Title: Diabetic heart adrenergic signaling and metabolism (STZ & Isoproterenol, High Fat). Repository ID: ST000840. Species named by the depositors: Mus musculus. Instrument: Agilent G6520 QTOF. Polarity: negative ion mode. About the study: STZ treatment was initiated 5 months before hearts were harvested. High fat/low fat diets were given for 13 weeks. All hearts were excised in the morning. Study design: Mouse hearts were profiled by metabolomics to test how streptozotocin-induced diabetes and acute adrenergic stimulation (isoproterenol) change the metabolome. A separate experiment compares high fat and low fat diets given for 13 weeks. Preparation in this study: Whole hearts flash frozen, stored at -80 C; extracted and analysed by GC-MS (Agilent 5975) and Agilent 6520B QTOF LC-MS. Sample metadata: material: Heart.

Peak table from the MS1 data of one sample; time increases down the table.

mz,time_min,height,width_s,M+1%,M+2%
176.898,0.63,1.2e3,29,-,-
345.085,0.63,5.9e2,10,-,-
293.183,0.63,5.6e2,17,-,-
233.043,0.65,1.2e3,11,-,-
406.161,0.65,1.0e3,38,-,-
465.135,0.65,9.4e2,20,-,-
233.922,0.65,6.5e2,12,-,-
230.917,0.65,5.6e2,9,-,-
289.060,0.67,1.1e3,16,-,-
177.041,0.67,6.7e2,6,-,-
271.100,0.70,1.2e3,34,-,-
198.895,0.70,6.8e2,22,-,-
281.250,0.70,5.6e2,14,-,-
208.072,0.72,1.0e3,48,-,-
196.903,0.72,8.4e2,23,-,-
249.034,0.72,8.2e2,13,-,-
275.110,0.72,8.0e2,6,-,-
336.901,0.72,6.2e2,9,-,-
102.979,0.72,6.0e2,13,-,-
407.160,0.72,5.7e2,30,-,-
209.068,0.75,5.9e2,36,-,-
157.123,0.77,7.3e2,16,-,-
291.095,0.77,6.2e2,16,-,-
234.926,0.77,5.8e2,20,-,-
330.919,0.80,7.3e2,54,-,-
693.976,0.82,5.8e2,24,-,-
135.896,0.82,5.6e2,12,-,-
329.289,0.83,6.3e2,25,-,-
176.983,0.83,5.8e2,7,-,-
465.132,0.87,9.6e2,30,-,-
265.149,0.87,8.3e2,50,-,-
613.898,0.87,5.9e2,49,-,-
312.909,0.90,8.7e2,36,-,-
367.244,0.90,7.4e2,45,-,-
380.978,0.90,6.8e2,23,-,-
710.943,0.90,5.6e2,17,-,-
171.139,0.95,6.0e2,16,-,-
173.956,0.95,5.9e2,15,-,-
265.031,0.95,5.8e2,15,-,-
180.990,0.97,7.0e2,23,-,-
